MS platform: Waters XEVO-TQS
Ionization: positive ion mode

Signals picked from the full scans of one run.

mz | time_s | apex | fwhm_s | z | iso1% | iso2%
138.745 | 282 | 4.5e6 | 12 | - | - | -
452.955 | 282 | 4.3e6 | 71 | - | - | -
252.860 | 282 | 4.3e6 | 61 | - | - | -
453.723 | 282 | 4.0e6 | 49 | - | - | -
129.267 | 282 | 3.9e6 | 18 | - | - | -
164.425 | 282 | 3.2e6 | 14 | - | - | -
188.055 | 282 | 3.2e6 | 14 | - | - | -
59.139 | 284 | 4.5e7 | 16 | - | - | -
59.203 | 284 | 4.2e7 | 14 | - | - | -
58.563 | 284 | 2.5e7 | 12 | - | - | -
59.715 | 284 | 2.3e7 | 14 | - | - | -
60.292 | 284 | 2.0e7 | 16 | - | - | -
59.523 | 284 | 1.5e7 | 16 | - | - | -
147.519 | 284 | 1.2e7 | 16 | - | - | -
56.065 | 284 | 1.2e7 | 14 | - | - | -
60.420 | 284 | 1.1e7 | 10 | - | - | -
55.745 | 284 | 9.6e6 | 16 | - | - | -
55.616 | 284 | 8.8e6 | 16 | - | - | -
276.873 | 284 | 7.8e6 | 8 | - | - | -
157.060 | 284 | 6.9e6 | 8 | - | - | -
298.964 | 284 | 6.9e6 | 10 | - | - | -
299.540 | 284 | 6.8e6 | 10 | - | - | -
56.385 | 284 | 6.0e6 | 12 | - | - | -
128.498 | 284 | 5.7e6 | 12 | - | - | -
143.356 | 284 | 4.9e6 | 53 | - | - | -
139.385 | 284 | 4.6e6 | 92 | - | - | -
111.143 | 284 | 4.6e6 | 69 | - | - | -
452.827 | 284 | 4.5e6 | 33 | - | - | -
221.867 | 284 | 4.4e6 | 8 | - | - | -
139.321 | 284 | 4.0e6 | 12 | - | - | -
143.932 | 284 | 4.0e6 | 10 | - | - | -
111.079 | 284 | 3.7e6 | 35 | - | - | -
142.651 | 284 | 3.6e6 | 24 | - | - | -
110.951 | 284 | 3.6e6 | 18 | - | - | -
453.915 | 284 | 3.4e6 | 33 | - | - | -
59.075 | 287 | 5.4e7 | 12 | - | - | -
59.331 | 287 | 4.2e7 | 14 | - | - | -
59.267 | 287 | 3.9e7 | 16 | - | - | -
59.395 | 287 | 2.9e7 | 12 | - | - | -
144.316 | 287 | 1.6e7 | 12 | - | - | -
